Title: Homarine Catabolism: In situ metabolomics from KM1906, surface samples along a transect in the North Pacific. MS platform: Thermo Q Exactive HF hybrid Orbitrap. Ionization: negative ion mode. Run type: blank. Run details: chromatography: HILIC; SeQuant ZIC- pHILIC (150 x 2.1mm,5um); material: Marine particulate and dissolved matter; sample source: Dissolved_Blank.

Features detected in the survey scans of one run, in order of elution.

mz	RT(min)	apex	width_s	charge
63.961	17.36	5.6e4	14	-
92.050	17.38	2.3e5	36	-
212.132	17.38	1.3e5	78	-
91.980	17.38	6.4e4	8	-
116.024	17.39	1.4e5	12	-
89.013	17.39	1.3e5	11	-
180.958	17.39	9.6e4	17	-
89.023	17.39	8.4e4	93	-
158.047	17.39	8.3e4	10	-
205.073	17.39	7.6e4	12	-
119.061	17.39	7.5e4	12	-
204.089	17.39	7.0e4	11	-
103.998	17.39	6.6e4	36	-
200.986	17.39	6.3e4	8	-
61.009	17.39	5.9e4	16	-
93.034	17.41	2.9e5	164	-
212.017	17.41	1.5e5	75	-
227.040	17.41	1.0e5	21	-
132.020	17.41	5.4e4	7	-
61.017	17.42	2.9e5	17	-
114.019	17.42	1.3e5	13	-
124.016	17.42	4.9e4	15	-
127.050	17.44	7.9e4	21	-
156.954	17.46	1.4e5	51	-
134.071	17.46	1.1e5	10	-
117.019	17.46	4.8e4	11	-
121.040	17.47	3.0e5	6	-
162.067	17.47	2.8e5	7	-
177.078	17.47	2.7e5	5	-
90.009	17.47	2.7e5	14	-
147.067	17.47	2.6e5	6	-
124.051	17.47	2.5e5	10	-
189.078	17.47	2.5e5	13	-
93.008	17.47	2.4e5	10	-
186.078	17.47	2.4e5	10	-
119.024	17.47	2.3e5	7	-
160.051	17.47	2.3e5	5	-
108.019	17.47	2.2e5	10	-
187.062	17.47	2.2e5	13	-
173.083	17.47	2.2e5	9	-
144.056	17.47	2.2e5	5	-
125.035	17.47	2.1e5	7	-
149.046	17.47	2.1e5	11	-
98.024	17.47	2.0e5	7	-
133.040	17.47	1.9e5	6	-
135.056	17.47	1.9e5	4	-
161.046	17.47	1.8e5	7	-
202.073	17.47	1.8e5	13	-
164.046	17.47	1.7e5	10	-
166.062	17.47	1.6e5	12	-
173.047	17.47	1.6e5	12	-
191.057	17.47	1.6e5	7	-
172.062	17.47	1.4e5	13	-
120.019	17.47	1.4e5	10	-
146.072	17.47	1.3e5	27	-
174.067	17.47	1.3e5	8	-
201.078	17.47	1.3e5	14	-
140.046	17.47	1.3e5	10	-
198.078	17.47	1.3e5	15	-
146.035	17.47	1.3e5	11	-
96.056	17.47	1.3e5	9	-
294.904	17.47	1.2e5	51	-
69.008	17.47	1.2e5	26	-
165.078	17.47	1.2e5	13	-
138.030	17.47	1.2e5	6	-
188.057	17.47	1.1e5	4	-
203.093	17.47	1.1e5	13	-
151.062	17.47	1.1e5	8	-
96.008	17.47	1.1e5	21	-
150.030	17.47	1.0e5	12	-
179.057	17.47	9.8e4	10	-
174.078	17.47	9.8e4	6	-
108.056	17.47	9.7e4	14	-
169.051	17.47	9.4e4	14	-
147.030	17.47	9.1e4	7	-
200.094	17.47	8.9e4	8	-
151.050	17.47	8.8e4	4	-
162.078	17.47	8.6e4	8	-
191.093	17.47	8.2e4	15	-
178.062	17.47	8.0e4	13	-
183.067	17.47	7.5e4	19	-
406.903	17.47	6.3e4	16	-
86.024	17.49	3.0e5	12	-
65.997	17.49	2.9e5	7	-
81.045	17.49	2.9e5	11	-
111.055	17.49	2.7e5	7	-
97.040	17.49	2.6e5	7	-
138.066	17.49	2.6e5	8	-
111.019	17.49	2.2e5	9	-
99.019	17.49	1.9e5	8	-
137.035	17.49	1.9e5	11	-
152.046	17.49	1.5e5	11	-
94.029	17.49	1.3e5	15	-
84.019	17.49	1.3e5	18	-
113.035	17.49	1.3e5	7	-
67.029	17.49	1.2e5	27	-
98.035	17.49	9.7e4	6	-
216.089	17.49	9.5e4	25	-
100.039	17.49	8.5e4	17	-
87.008	17.49	8.4e4	31	-
112.039	17.49	8.2e4	5	-
196.063	17.49	5.9e4	6	-
100.003	17.49	5.2e4	4	-
91.021	17.50	3.2e5	216	-
138.019	17.50	1.1e5	23	-
300.904	17.50	6.4e4	13	-
196.935	17.50	5.6e4	8	-
256.237	17.52	6.2e4	6	-
93.020	17.52	5.6e4	6	-
328.926	17.53	7.3e4	9	-
88.003	17.55	8.6e4	29	-
61.037	17.55	7.5e4	9	-
188.939	17.56	2.9e5	89	-
194.940	17.56	2.6e5	61	-
173.957	17.56	2.2e5	64	-
335.903	17.56	7.6e4	7	-
129.055	17.56	7.6e4	36	-
204.913	17.56	7.5e4	17	-
420.856	17.56	7.0e4	11	-
72.992	17.56	4.6e4	6	-
297.918	17.58	9.3e4	8	-
199.170	17.58	6.9e4	10	-
156.943	17.60	3.2e5	80	-
222.915	17.60	2.4e5	75	-
237.124	17.60	5.1e4	12	-
166.957	17.61	2.1e5	70	-
235.954	17.61	1.1e5	41	-
436.858	17.61	6.9e4	14	-
117.018	17.61	6.5e4	7	-
313.932	17.61	6.1e4	9	-
232.925	17.63	3.3e5	58	-
225.004	17.63	3.0e5	13	-
283.630	17.63	6.9e4	22	-
158.016	17.63	5.3e4	8	-
161.046	17.64	1.2e5	10	-
184.967	17.64	9.8e4	85	-
183.067	17.64	5.2e4	8	-
122.035	17.66	2.6e5	4	-
134.972	17.66	1.6e5	66	-
201.078	17.66	9.6e4	12	-
155.946	17.66	9.2e4	26	-
119.061	17.66	7.8e4	6	-
150.937	17.66	6.8e4	10	-
228.932	17.67	3.4e5	82	-
177.078	17.67	1.9e5	7	-
116.024	17.67	1.2e5	9	-
328.926	17.67	7.2e4	6	-
204.089	17.67	6.5e4	11	-
120.019	17.67	6.1e4	5	-
93.018	17.67	5.8e4	10	-
200.094	17.67	5.7e4	10	-
135.067	17.67	5.2e4	7	-
174.954	17.69	1.5e5	48	-
104.024	17.69	7.2e4	7	-
165.078	17.70	8.8e4	9	-
89.013	17.70	7.3e4	6	-
72.008	17.70	7.1e4	7	-
114.933	17.70	7.1e4	8	-
156.056	17.70	7.0e4	8	-
108.039	17.70	5.5e4	8	-
101.060	17.74	2.3e5	123	-
146.097	17.74	7.7e4	10	-
117.018	17.74	6.8e4	25	-
128.034	17.74	5.0e4	7	-
283.265	17.75	1.5e5	171	-
406.903	17.75	1.2e5	13	-
74.993	17.75	8.8e4	40	-
123.019	17.75	7.2e4	14	-
72.992	17.75	6.7e4	8	-
184.938	17.75	6.6e4	11	-
88.987	17.75	6.6e4	7	-
170.028	17.77	4.8e4	9	-
205.997	17.78	6.7e4	7	-
61.027	17.78	6.1e4	13	-
414.877	17.80	6.0e4	9	-
71.013	17.80	5.9e4	9	-
560.795	17.81	7.8e4	7	-
109.941	17.81	5.7e4	16	-
322.849	17.83	2.0e5	20	-
200.986	17.83	1.2e5	26	-
358.850	17.83	8.3e4	10	-
98.955	17.83	5.1e4	8	-
239.896	17.84	9.8e4	10	-
95.975	17.84	9.3e4	19	-
498.821	17.84	8.6e4	9	-
342.866	17.86	1.5e5	14	-
252.915	17.86	9.3e4	10	-
294.850	17.86	8.8e4	15	-
262.878	17.86	7.4e4	8	-
424.786	17.86	5.9e4	9	-
124.020	17.86	4.9e4	7	-
298.859	17.87	1.4e5	8	-
378.844	17.89	2.8e5	19	-
195.906	17.89	1.8e5	26	-
566.719	17.89	1.4e5	12	-
419.847	17.89	1.1e5	9	-
227.040	17.89	1.1e5	14	-
544.738	17.91	2.9e5	9	-
420.844	17.91	2.6e5	11	-
376.837	17.91	2.1e5	8	-
